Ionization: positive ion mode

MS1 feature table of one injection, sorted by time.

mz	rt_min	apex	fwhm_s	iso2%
659.317	15.80	3.3e1	3	-
587.483	15.80	3.2e1	3	-
765.411	15.80	3.0e1	6	-
611.579	15.80	2.7e1	5	-
661.577	15.80	2.2e1	6	-
547.460	15.80	2.2e1	4	-
524.483	15.81	7.3e1	23	-
582.557	15.81	7.0e1	8	-
648.596	15.81	6.4e1	9	-
583.548	15.81	3.9e1	5	-
600.499	15.81	3.2e1	4	-
471.212	15.81	3.1e1	6	-
586.498	15.81	4.5e1	5	-
529.338	15.81	3.7e1	3	-
537.476	15.81	3.6e1	5	-
570.544	15.81	3.0e1	4	-
721.531	15.81	2.3e1	5	-
103.962	15.81	2.2e1	26	-
689.637	15.81	1.8e1	5	-
650.604	15.82	5.5e1	6	-
593.537	15.82	4.4e1	4	-
664.626	15.82	4.2e1	5	-
525.479	15.82	3.2e1	4	-
528.513	15.82	2.9e1	2	-
632.555	15.83	6.1e1	9	-
610.585	15.83	5.6e1	12	-
579.527	15.83	5.4e1	19	-
577.510	15.83	3.8e1	4	-
619.545	15.83	3.6e1	4	-
539.490	15.83	3.0e1	4	-
670.571	15.83	2.7e1	4	-
521.446	15.83	2.5e1	12	-
656.564	15.83	2.5e1	4	-
165.989	15.83	2.1e1	9	-
529.214	15.83	2.0e1	8	-
568.540	15.84	7.3e1	26	-
536.473	15.84	7.2e1	7	-
512.487	15.84	3.9e1	3	-
470.453	15.84	2.3e1	3	-
550.489	15.85	8.1e1	11	-
622.583	15.85	8.1e1	12	-
634.579	15.85	7.9e1	23	-
562.490	15.85	7.3e1	17	-
636.597	15.85	6.6e1	11	-
588.509	15.85	6.5e1	8	-
676.630	15.85	4.1e1	4	-
496.451	15.85	3.4e1	5	-
313.265	15.85	3.1e1	6	-
700.624	15.85	2.6e1	6	-
596.571	15.86	6.7e1	13	-
582.546	15.86	6.7e1	5	-
689.435	15.86	5.3e1	6	-
678.636	15.86	4.9e1	5	-
560.475	15.86	4.4e1	22	-
140.996	15.86	4.3e1	19	-
539.500	15.86	3.8e1	7	-
532.442	15.86	3.5e1	3	-
555.528	15.86	3.1e1	10	-
645.567	15.86	2.6e1	6	-
509.390	15.86	7.2e1	3	-
618.540	15.86	6.7e1	7	-
141.985	15.86	4.5e1	5	-
537.490	15.86	4.2e1	3	-
690.634	15.86	3.7e1	8	-
702.626	15.86	3.5e1	4	-
520.447	15.86	3.4e1	7	-
505.217	15.86	2.6e1	3	-
559.466	15.86	2.6e1	5	-
532.457	15.86	2.6e1	17	-
629.533	15.86	2.6e1	5	-
657.569	15.86	2.5e1	5	-
568.532	15.87	7.2e1	6	-
602.523	15.87	6.5e1	16	-
607.547	15.87	4.5e1	9	-
145.953	15.87	3.6e1	3	-
694.640	15.87	2.3e1	4	-
573.461	15.87	2.1e1	6	-
615.358	15.87	1.7e1	6	-
662.607	15.88	6.5e1	18	-
548.485	15.88	5.7e1	5	-
644.560	15.88	5.6e1	18	-
581.529	15.88	4.3e1	5	-
243.879	15.88	3.8e1	11	-
656.552	15.88	3.7e1	4	-
523.478	15.88	2.8e1	9	-
528.511	15.88	2.1e1	4	-
544.453	15.88	1.5e1	4	-
726.625	15.88	1.4e1	3	-
490.408	15.88	1.4e1	6	-
380.192	15.89	7.8e1	4	-
550.500	15.89	7.2e1	6	-
540.513	15.89	6.4e1	7	-
574.485	15.89	4.6e1	5	-
688.618	15.89	3.8e1	6	-
672.590	15.89	3.7e1	10	-
603.512	15.89	3.6e1	4	-
520.455	15.89	3.2e1	5	-
527.497	15.89	2.3e1	4	-
927.169	15.89	2.1e1	5	-
710.602	15.89	1.8e1	4	-
507.438	15.89	1.5e1	5	-
646.576	15.90	4.6e1	4	-
146.980	15.90	3.6e1	10	-
618.371	15.90	3.1e1	4	-
625.601	15.90	2.3e1	4	-
522.469	15.91	5.4e1	8	-
605.547	15.91	4.2e1	9	-
496.458	15.91	3.7e1	10	-
680.654	15.91	3.5e1	5	-
730.645	15.91	2.1e1	4	-
611.590	15.91	2.0e1	3	-
486.466	15.91	1.5e1	10	-
552.514	15.91	8.1e1	9	-
674.602	15.91	5.2e1	19	-
680.618	15.91	3.2e1	8	-
677.614	15.91	3.0e1	7	-
630.554	15.92	5.5e1	11	-
534.471	15.92	5.0e1	10	-
612.426	15.92	4.0e1	4	-
633.571	15.92	3.4e1	7	-
701.612	15.92	2.7e1	4	-
229.135	15.92	2.2e1	7	-
740.629	15.92	1.6e1	5	-
719.656	15.92	1.4e1	5	-
441.290	15.93	8.0e1	8	-
576.508	15.93	7.3e1	12	-
589.509	15.93	4.2e1	9	-
590.522	15.94	7.5e1	18	-
184.985	15.94	6.5e1	21	-
773.460	15.94	6.3e1	4	-
569.542	15.94	3.3e1	3	-
605.539	15.95	4.8e1	7	-
787.400	15.95	4.6e1	7	-
664.626	15.95	4.5e1	8	-
692.639	15.95	3.4e1	5	-
112.522	15.95	2.8e1	9	-
684.578	15.95	2.6e1	9	-
101.512	15.95	1.5e1	17	-
611.425	15.96	7.6e1	5	-
588.495	15.96	4.8e1	6	-
577.512	15.96	4.4e1	6	-
614.508	15.96	4.2e1	6	-
551.500	15.96	3.9e1	7	-
519.428	15.96	2.3e1	8	-
671.567	15.96	1.8e1	5	-
455.263	15.96	1.7e1	4	-
646.583	15.97	6.3e1	3	-
686.607	15.97	3.2e1	12	-
555.532	15.97	3.1e1	3	-
586.495	15.97	3.1e1	10	-
471.217	15.97	2.5e1	6	-
653.619	15.97	2.1e1	6	-
538.500	15.97	6.9e1	6	-
650.606	15.97	5.6e1	3	-
593.533	15.97	4.8e1	9	-
563.491	15.97	3.9e1	8	-
520.444	15.97	3.4e1	6	-
714.630	15.97	2.3e1	3	-
616.526	15.98	5.7e1	8	-
565.510	15.98	5.0e1	15	-
525.488	15.98	3.4e1	9	-
186.979	15.98	3.2e1	5	-
145.956	15.98	2.6e1	10	-
158.966	15.98	1.6e1	12	-
284.903	15.98	1.4e1	6	-
397.269	15.99	6.1e1	10	-
633.370	15.99	6.0e1	4	-
615.367	15.99	5.3e1	3	-
581.543	15.99	4.8e1	5	-
146.985	15.99	2.8e1	5	-
689.589	15.99	2.3e1	3	-
528.522	15.99	2.2e1	6	-
470.434	15.99	2.2e1	10	-
480.429	15.99	2.2e1	5	-
881.438	15.99	2.0e1	4	-
100.018	15.99	1.9e1	12	-
673.385	15.99	1.6e1	3	-
604.539	16.00	7.2e1	24	-
630.542	16.00	5.0e1	11	-
642.539	16.00	4.3e1	5	-
635.587	16.00	3.7e1	6	-
398.277	16.00	1.9e1	3	-
466.398	16.00	1.5e1	5	-
526.491	16.01	3.9e1	8	-
656.561	16.01	2.6e1	6	-
659.565	16.01	2.0e1	7	-
634.357	16.01	1.8e1	4	-
129.990	16.01	1.6e1	4	-
524.475	16.02	6.4e1	9	-
275.263	16.02	4.7e1	2	-
692.627	16.02	3.4e1	3	-
572.466	16.02	2.9e1	6	-
338.331	16.02	2.1e1	6	-
310.809	16.02	7.1e1	3	-
397.278	16.02	5.1e1	5	-
591.525	16.02	4.4e1	16	-
310.716	16.02	4.3e1	3	-
407.259	16.02	4.1e1	3	-
498.474	16.02	3.1e1	11	-
506.430	16.02	2.4e1	11	-
648.588	16.03	6.4e1	24	-
294.279	16.03	5.9e1	4	-
638.609	16.03	5.2e1	7	-
567.524	16.03	4.6e1	8	-
510.460	16.03	3.8e1	6	-
663.597	16.03	3.3e1	5	-
561.468	16.03	3.0e1	4	-
643.556	16.03	2.8e1	6	-
312.910	16.03	1.8e1	4	-
562.499	16.04	7.1e1	12	-
554.534	16.04	6.7e1	6	-
652.618	16.04	5.0e1	18	-
593.545	16.04	4.7e1	4	-
510.472	16.04	4.2e1	4	-
200.162	16.04	3.8e1	4	-
600.504	16.04	3.5e1	5	-
704.648	16.04	2.9e1	3	-
653.612	16.04	2.6e1	4	-
714.642	16.04	2.2e1	4	-
550.497	16.05	7.1e1	8	-
574.496	16.05	5.1e1	11	-
577.505	16.05	3.8e1	4	-
575.490	16.05	3.1e1	6	-
229.136	16.05	2.3e1	4	-
612.603	16.05	2.2e1	5	-
568.537	16.06	7.6e1	12	-
590.522	16.06	7.5e1	13	-
666.625	16.06	4.2e1	5	-
549.473	16.06	3.0e1	3	-
471.314	16.06	2.9e1	4	-
480.405	16.06	2.2e1	6	-
102.133	16.06	1.9e1	18	-
170.093	16.06	1.7e1	5	-
564.509	16.07	8.0e1	41	-
596.566	16.07	6.6e1	24	-
581.537	16.07	4.7e1	11	-
534.458	16.07	4.3e1	8	-
651.613	16.07	3.4e1	3	-
589.502	16.07	3.0e1	7	-
673.592	16.07	2.7e1	6	-
677.623	16.07	2.5e1	5	-
535.463	16.07	2.4e1	5	-
603.528	16.08	3.9e1	5	-
556.541	16.08	3.0e1	5	-
547.459	16.08	2.1e1	14	-
582.549	16.08	7.3e1	12	-
576.515	16.08	6.7e1	5	-
630.552	16.08	5.1e1	5	-
522.465	16.08	4.7e1	9	-
650.373	16.08	3.6e1	6	-
520.451	16.08	3.3e1	11	-
720.673	16.08	2.6e1	4	-
629.537	16.08	2.4e1	7	-
610.578	16.09	6.2e1	12	-
607.556	16.09	5.6e1	19	-
565.508	16.09	4.6e1	4	-
617.532	16.09	3.7e1	8	-
598.578	16.09	3.4e1	5	-
113.017	16.09	2.4e1	5	-
383.277	16.09	2.2e1	5	-
618.549	16.10	7.1e1	20	-
588.507	16.10	5.5e1	24	-
561.480	16.10	2.6e1	4	-
571.443	16.10	2.4e1	4	-
728.646	16.10	1.5e1	4	-
622.576	16.11	7.7e1	14	-
628.358	16.11	4.5e1	5	-
273.157	16.11	3.2e1	7	-
559.458	16.11	2.4e1	10	-
102.093	16.11	1.6e1	7	-
634.580	16.12	7.3e1	15	-
605.541	16.12	4.2e1	4	-
534.466	16.12	4.2e1	6	-
702.629	16.12	3.9e1	6	-
182.961	16.12	2.8e1	9	-
215.123	16.12	2.4e1	10	-
728.625	16.12	1.7e1	5	-
628.538	16.13	3.7e1	5	-
692.635	16.13	3.4e1	3	-
146.984	16.13	3.3e1	6	-
494.434	16.13	2.9e1	11	-
523.459	16.13	2.6e1	3	-
632.568	16.13	7.1e1	19	-
646.578	16.13	6.9e1	15	-
441.286	16.13	3.2e1	3	-
675.600	16.13	3.0e1	6	-
709.393	16.13	1.8e1	4	-
582.560	16.14	7.6e1	7	-
604.531	16.14	7.2e1	4	-
650.605	16.14	6.3e1	11	-
606.350	16.14	5.5e1	6	-
614.510	16.14	4.3e1	5	-
690.636	16.14	3.9e1	10	-
609.564	16.14	3.8e1	5	-
508.449	16.14	3.5e1	7	-
615.506	16.14	2.2e1	4	-
659.572	16.14	2.0e1	8	-
672.588	16.15	4.6e1	9	-
583.549	16.15	4.4e1	4	-
413.253	16.15	4.3e1	7	-
619.547	16.15	4.3e1	11	-
642.547	16.15	3.2e1	5	-
570.548	16.15	2.7e1	6	-
484.445	16.15	2.2e1	9	-
535.480	16.15	2.0e1	4	-
630.550	16.16	6.3e1	4	-
536.485	16.16	6.0e1	2	-
112.523	16.16	1.9e1	10	-
518.433	16.16	1.7e1	3	-
170.100	16.16	1.4e1	13	-
565.505	16.17	4.5e1	3	-
540.504	16.17	4.2e1	3	-
645.563	16.17	2.6e1	6	-
671.580	16.17	2.3e1	7	-
544.447	16.17	2.0e1	6	-
627.497	16.17	1.9e1	4	-
102.129	16.17	1.6e1	6	-
600.380	16.18	7.0e1	6	-
524.488	16.18	4.6e1	3	-
600.501	16.18	3.8e1	3	-
512.493	16.18	3.7e1	5	-
649.595	16.18	3.6e1	6	-
720.661	16.18	2.5e1	4	-
665.620	16.18	2.3e1	4	-
698.623	16.18	2.1e1	4	-
186.985	16.18	1.5e1	6	-
658.575	16.19	5.1e1	24	-
624.602	16.19	5.1e1	11	-
676.628	16.19	4.7e1	7	-
666.627	16.19	4.5e1	5	-
663.612	16.19	3.4e1	4	-
228.191	16.19	2.1e1	4	-
552.506	16.19	7.4e1	12	-
584.342	16.19	7.1e1	5	-
660.592	16.19	5.5e1	37	-
692.647	16.19	3.3e1	7	-
730.660	16.19	3.2e1	3	-
383.248	16.19	2.1e1	5	-
545.438	16.19	2.0e1	4	-
562.326	16.20	7.8e1	4	-
664.616	16.20	5.2e1	9	-
559.851	16.20	4.2e1	4	-
603.526	16.20	3.9e1	5	-
560.476	16.20	3.6e1	5	-
569.547	16.20	3.2e1	11	-
597.575	16.20	2.9e1	8	-
615.369	16.20	2.7e1	3	-
718.667	16.20	2.7e1	11	-
158.964	16.20	2.4e1	12	-
562.496	16.21	5.9e1	6	-
551.508	16.21	3.9e1	5	-
623.587	16.21	3.5e1	4	-
525.493	16.21	2.7e1	6	-
485.305	16.21	1.7e1	6	-
632.571	16.22	6.2e1	3	-
549.476	16.22	3.9e1	5	-
706.658	16.22	3.2e1	4	-
535.456	16.22	3.1e1	15	-
427.269	16.22	2.7e1	6	-
625.582	16.22	2.7e1	4	-
518.446	16.22	2.3e1	4	-
265.956	16.22	2.2e1	8	-
492.425	16.22	2.1e1	6	-
738.633	16.22	1.6e1	5	-
550.498	16.23	6.5e1	6	-
524.479	16.23	5.6e1	3	-
674.611	16.23	4.7e1	11	-
563.486	16.23	3.5e1	5	-
587.487	16.23	2.8e1	3	-
657.564	16.23	1.9e1	5	-
724.626	16.23	1.8e1	5	-
145.963	16.23	1.7e1	3	-
636.593	16.24	6.7e1	4	-
690.640	16.24	3.9e1	5	-
539.488	16.24	3.8e1	5	-
538.348	16.24	2.7e1	3	-
732.669	16.24	2.2e1	5	-
243.880	16.24	2.0e1	10	-
497.446	16.24	1.5e1	10	-
634.584	16.24	7.5e1	15	-
568.539	16.24	7.2e1	6	-
536.480	16.24	5.6e1	9	-
534.468	16.24	4.4e1	5	-
558.471	16.24	3.7e1	5	-
532.445	16.24	3.1e1	7	-
1057.632	16.24	2.6e1	5	-
734.707	16.24	1.5e1	6	-
632.564	16.25	6.5e1	10	-
591.518	16.25	4.0e1	8	-
577.504	16.25	3.8e1	5	-
603.510	16.25	3.0e1	3	-
146.985	16.25	3.0e1	6	-
471.300	16.25	2.8e1	8	-
698.598	16.25	2.5e1	4	-
482.438	16.25	2.3e1	7	-
103.962	16.25	2.3e1	6	-
1058.613	16.25	1.5e1	4	-
624.593	16.26	5.8e1	9	-
644.557	16.26	4.8e1	13	-
574.497	16.26	4.2e1	6	-
